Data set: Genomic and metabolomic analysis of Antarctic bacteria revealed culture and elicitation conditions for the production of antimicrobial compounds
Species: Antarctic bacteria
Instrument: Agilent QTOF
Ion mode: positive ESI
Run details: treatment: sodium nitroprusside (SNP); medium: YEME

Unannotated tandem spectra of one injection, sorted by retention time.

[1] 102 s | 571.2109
86.099 = 54
140.070 = 15
235.156 = 23
250.113 = 22
258.145 = 45
397.162 = 14
440.263 = 34
443.239 = 10
458.142 = 25
469.068 = 15
525.140 = 27
542.121 = 24
555.365 = 25
571.213 = 999

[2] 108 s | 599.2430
154.078 = 19
265.251 = 18
299.131 = 34
301.116 = 15
303.136 = 9
412.128 = 20
465.158 = 34
520.222 = 20
522.362 = 7
543.584 = 19
567.357 = 17
582.253 = 11
597.368 = 16
599.243 = 999

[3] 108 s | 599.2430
86.093 = 170
110.058 = 172
150.091 = 168
229.056 = 129
231.077 = 167
299.135 = 145
311.104 = 154
315.172 = 289
334.102 = 133
354.259 = 145
437.194 = 679
438.198 = 204
465.171 = 346
599.241 = 999

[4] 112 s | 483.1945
108.078 = 694
191.128 = 458
210.904 = 691
241.238 = 743
297.182 = 657
311.217 = 632
339.192 = 809
357.217 = 498
359.100 = 438
367.158 = 957
439.139 = 480
449.346 = 449
467.335 = 999
480.237 = 366

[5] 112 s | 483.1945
57.087 = 387
59.065 = 944
86.118 = 647
87.063 = 341
95.103 = 820
103.058 = 999
105.087 = 554
157.121 = 653
162.083 = 416
167.099 = 439
169.062 = 481
199.122 = 441
228.118 = 467
353.121 = 353

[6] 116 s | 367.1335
131.088 = 631
142.043 = 807
154.091 = 915
193.086 = 478
195.061 = 453
202.088 = 480
227.061 = 535
249.177 = 389
255.136 = 556
281.098 = 999
282.097 = 904
337.137 = 833
349.223 = 915
351.132 = 466

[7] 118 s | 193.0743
57.068 = 92
58.073 = 57
83.049 = 84
97.060 = 140
107.044 = 62
109.096 = 45
119.043 = 61
138.049 = 96
147.016 = 77
147.113 = 59
151.094 = 59
167.060 = 76
168.058 = 50
193.073 = 999

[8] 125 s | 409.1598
115.070 = 31
122.922 = 8
251.167 = 21
262.091 = 20
365.140 = 7
378.237 = 10
406.744 = 6
409.155 = 999

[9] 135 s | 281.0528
85.099 = 119
89.055 = 189
95.022 = 71
95.086 = 74
107.081 = 92
112.073 = 68
120.088 = 84
151.115 = 92
185.031 = 74
191.100 = 60
224.038 = 95
238.198 = 105
249.989 = 69
281.052 = 999

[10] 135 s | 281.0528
57.031 = 660
73.046 = 528
81.068 = 603
95.025 = 481
111.077 = 467
125.067 = 631
144.097 = 328
157.024 = 999
159.034 = 555
162.025 = 283
182.088 = 406
185.017 = 510
199.005 = 424
212.091 = 377

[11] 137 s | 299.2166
103.055 = 50
123.113 = 38
167.124 = 44
184.092 = 114
214.166 = 28
229.134 = 29
269.906 = 26
282.269 = 49
299.220 = 999

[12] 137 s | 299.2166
61.008 = 277
81.068 = 581
89.058 = 999
109.065 = 314
117.069 = 194
121.094 = 245
155.066 = 700
187.065 = 282
198.089 = 194
210.069 = 350
225.099 = 591
226.098 = 149
257.098 = 97
264.058 = 173

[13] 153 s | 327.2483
62.994 = 999
139.056 = 518
145.129 = 952
179.085 = 88
237.204 = 276
310.327 = 97
312.352 = 705

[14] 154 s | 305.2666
71.099 = 227
85.117 = 363
89.078 = 999
97.119 = 101
99.134 = 111
107.086 = 465
109.116 = 56
132.157 = 75
133.105 = 241
151.112 = 407
197.151 = 141
261.256 = 199
265.200 = 331

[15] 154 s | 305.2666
57.083 = 699
83.103 = 87
85.117 = 439
89.079 = 999
91.074 = 488
97.046 = 185
133.099 = 353
156.114 = 426
206.172 = 267
213.256 = 37
256.237 = 88
261.253 = 201
290.222 = 227

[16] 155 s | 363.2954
89.055 = 102
97.102 = 43
107.066 = 129
133.081 = 43
195.116 = 147
322.160 = 44
325.241 = 22
333.157 = 26
335.270 = 36
347.296 = 45
349.271 = 36
349.296 = 34
361.762 = 21
363.296 = 999

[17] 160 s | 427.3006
158.966 = 33
255.202 = 24
411.246 = 8
424.697 = 8
427.300 = 999

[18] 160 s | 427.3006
69.030 = 14
70.063 = 30
188.073 = 18
188.103 = 19
396.811 = 10
412.848 = 6
427.300 = 999

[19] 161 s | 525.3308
59.045 = 17
71.080 = 18
87.042 = 28
89.056 = 73
141.157 = 34
177.107 = 35
266.032 = 20
327.194 = 46
386.341 = 21
395.260 = 28
507.302 = 16
508.328 = 54
510.214 = 12
525.333 = 999

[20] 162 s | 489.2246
75.044 = 37
105.068 = 999
106.071 = 56
119.047 = 99
186.094 = 34
204.100 = 41
229.080 = 39
247.083 = 50
263.084 = 39
369.163 = 75
383.142 = 66
384.145 = 67
473.360 = 35
489.227 = 461

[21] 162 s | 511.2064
105.064 = 13
200.087 = 21
233.147 = 22
280.979 = 7
495.382 = 15
511.207 = 999

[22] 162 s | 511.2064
105.067 = 30
115.073 = 38
189.117 = 16
273.159 = 28
328.195 = 5
391.229 = 15
477.330 = 8
511.205 = 999

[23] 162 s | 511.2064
73.024 = 644
88.071 = 647
103.037 = 718
103.057 = 52
105.071 = 999
107.085 = 370
145.090 = 111
149.091 = 540
151.080 = 87
271.087 = 278
339.031 = 339
393.112 = 101

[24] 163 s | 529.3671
69.072 = 23
114.104 = 21
121.061 = 9
189.061 = 9
197.095 = 26
216.086 = 15
233.149 = 18
245.105 = 10
246.096 = 12
294.049 = 17
402.182 = 21
467.301 = 12
527.664 = 9
529.371 = 999

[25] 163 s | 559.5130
491.079 = 13
559.516 = 999

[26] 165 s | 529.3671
177.111 = 23
257.761 = 20
400.297 = 38
416.360 = 9
497.356 = 38
529.367 = 999

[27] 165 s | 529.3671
64.976 = 148
83.083 = 137
93.031 = 119
191.102 = 92
260.123 = 30
371.223 = 23
451.121 = 76
529.371 = 999

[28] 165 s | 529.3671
73.027 = 428
88.021 = 800
89.062 = 688
117.087 = 344
130.084 = 999
132.066 = 243
149.069 = 526
287.153 = 58
411.209 = 134
513.281 = 554

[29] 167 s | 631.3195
325.266 = 7
545.160 = 9
631.324 = 999

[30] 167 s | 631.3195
221.117 = 15
269.277 = 8
348.116 = 9
631.323 = 999

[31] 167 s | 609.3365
259.170 = 32
273.175 = 40
343.212 = 53
506.408 = 35
553.370 = 75
609.344 = 999

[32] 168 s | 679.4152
679.422 = 999
679.566 = 8
679.852 = 7

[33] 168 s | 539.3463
71.087 = 11
221.144 = 7
408.836 = 6
521.349 = 8
523.419 = 22
523.462 = 5
524.431 = 13
539.347 = 999

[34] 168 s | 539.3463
89.055 = 40
133.086 = 28
161.118 = 7
177.109 = 16
239.147 = 8
301.119 = 14
327.202 = 8
328.197 = 12
386.669 = 9
409.280 = 8
460.266 = 8
508.336 = 22
523.404 = 15
539.350 = 999

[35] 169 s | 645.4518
322.176 = 56
334.235 = 62
387.298 = 123
433.302 = 496
434.312 = 137
470.368 = 57
486.364 = 174
487.369 = 174
488.351 = 54
531.384 = 84
532.371 = 999
533.372 = 629
534.371 = 73
645.457 = 807

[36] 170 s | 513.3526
510.287 = 5
510.833 = 6
513.356 = 999

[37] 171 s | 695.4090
694.579 = 39
694.943 = 31
695.160 = 97
695.406 = 999
695.516 = 61
695.560 = 382
695.624 = 31
695.691 = 36
695.775 = 13
695.901 = 25

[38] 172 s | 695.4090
226.109 = 144
267.261 = 453
317.134 = 928
413.325 = 999
562.337 = 598
583.342 = 696
661.742 = 251
691.448 = 988
692.543 = 175

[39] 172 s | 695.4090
219.170 = 48
235.167 = 37
273.185 = 57
418.210 = 48
526.457 = 58
582.322 = 13
643.399 = 79
668.403 = 54
695.415 = 999

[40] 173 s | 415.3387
85.098 = 195
131.067 = 251
185.187 = 432
267.265 = 410
268.263 = 266
359.249 = 80
415.335 = 999

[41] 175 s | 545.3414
170.996 = 106
219.063 = 85
265.043 = 57
349.318 = 48
423.283 = 82
503.064 = 40
541.944 = 54
545.346 = 999

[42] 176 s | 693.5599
59.047 = 17
71.085 = 13
147.111 = 9
171.046 = 21
263.238 = 12
319.211 = 11
393.344 = 9
425.170 = 29
457.268 = 16
516.373 = 12
552.499 = 14
584.417 = 9
592.411 = 20
693.564 = 999

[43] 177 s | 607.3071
125.131 = 17
151.037 = 25
248.097 = 37
279.212 = 37
310.277 = 16
341.055 = 15
341.255 = 9
459.294 = 19
489.356 = 36
515.281 = 8
550.370 = 13
591.427 = 14
604.073 = 10
607.310 = 999

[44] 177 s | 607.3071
55.054 = 32
82.071 = 21
109.099 = 19
118.092 = 33
140.112 = 83
203.140 = 16
309.284 = 22
387.255 = 20
470.268 = 17
482.115 = 17
515.271 = 39
517.274 = 32
589.318 = 34
607.313 = 999

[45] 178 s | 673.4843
72.078 = 61
171.142 = 70
330.236 = 22
362.252 = 40
433.372 = 72
447.347 = 56
461.329 = 20
518.427 = 20
546.423 = 23
560.404 = 39
564.471 = 11
626.709 = 31
657.462 = 31
673.489 = 999

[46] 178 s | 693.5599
58.065 = 23
291.984 = 12
327.214 = 8
444.385 = 10
616.296 = 7
649.406 = 7
691.083 = 9
693.565 = 999

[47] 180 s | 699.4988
178.108 = 99
352.216 = 172
378.237 = 56
388.272 = 67
441.338 = 180
487.355 = 388
488.339 = 150
540.416 = 101
541.414 = 175
586.410 = 541
587.419 = 152
588.428 = 134
656.486 = 56
699.502 = 999

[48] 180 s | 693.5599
284.115 = 17
449.375 = 9
581.237 = 8
585.990 = 17
651.505 = 23
689.412 = 12
691.620 = 22
693.562 = 999

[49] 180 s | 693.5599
87.044 = 18
117.087 = 28
217.122 = 15
312.295 = 6
466.369 = 8
582.424 = 17
609.094 = 11
690.212 = 8
693.564 = 999

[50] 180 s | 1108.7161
341.752 = 12
616.462 = 14
619.023 = 7
702.858 = 10
719.354 = 6
840.422 = 13
847.184 = 11
848.603 = 7
961.662 = 15
991.532 = 11
1021.863 = 7
1035.106 = 8
1103.080 = 6
1108.722 = 999

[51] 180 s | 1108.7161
196.918 = 7
233.177 = 9
430.911 = 5
616.304 = 6
647.382 = 8
693.548 = 12
702.874 = 8
780.454 = 9
870.385 = 16
943.015 = 10
1068.729 = 22
1104.634 = 6
1108.720 = 999

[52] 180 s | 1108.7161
330.181 = 26
352.194 = 17
365.178 = 17
421.232 = 16
617.353 = 19
645.344 = 14
711.485 = 21
727.343 = 18
804.556 = 14
931.691 = 13
1042.698 = 25
1066.682 = 13
1104.081 = 13
1108.725 = 999

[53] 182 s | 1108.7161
430.198 = 12
517.396 = 16
551.410 = 11
559.245 = 23
669.347 = 18
839.819 = 11
1001.576 = 8
1091.659 = 25
1102.493 = 9
1103.756 = 11
1104.951 = 10
1105.193 = 9
1106.147 = 9
1108.720 = 999

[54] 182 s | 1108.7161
130.063 = 79
378.183 = 32
384.198 = 36
430.902 = 57
476.213 = 108
517.392 = 40
551.407 = 29
559.248 = 140
560.250 = 111
577.259 = 34
635.495 = 30
781.526 = 132
1081.675 = 22
1108.723 = 999

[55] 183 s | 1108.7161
130.064 = 160
159.090 = 83
283.147 = 71
311.136 = 178
517.400 = 143
518.397 = 97
523.423 = 349
541.244 = 152
542.246 = 111
552.419 = 65
559.254 = 92
634.453 = 153
635.459 = 84
1108.724 = 999

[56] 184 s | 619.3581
79.012 = 55
138.070 = 19
164.073 = 29
218.115 = 54
266.989 = 31
349.135 = 28
391.156 = 30
489.346 = 7
499.289 = 32
619.359 = 999

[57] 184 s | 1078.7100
144.086 = 6
377.216 = 7
399.703 = 12
400.408 = 12
441.363 = 6
564.578 = 8
671.531 = 11
878.903 = 9
1051.333 = 7
1072.832 = 7
1073.718 = 6
1078.716 = 999

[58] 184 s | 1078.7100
202.863 = 8
586.464 = 16
772.563 = 10
818.552 = 7
887.605 = 15
933.639 = 5
963.842 = 9
1002.100 = 6
1052.668 = 9
1052.696 = 8
1061.966 = 7
1071.815 = 5
1072.075 = 5
1078.712 = 999

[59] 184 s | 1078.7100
87.044 = 22
133.090 = 10
203.130 = 19
519.365 = 17
586.311 = 23
645.381 = 24
669.369 = 14
689.498 = 22
818.544 = 14
824.432 = 22
841.594 = 13
885.612 = 12
931.658 = 14
1078.717 = 999

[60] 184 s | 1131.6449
498.213 = 35
809.339 = 24
1089.639 = 78
1131.655 = 999
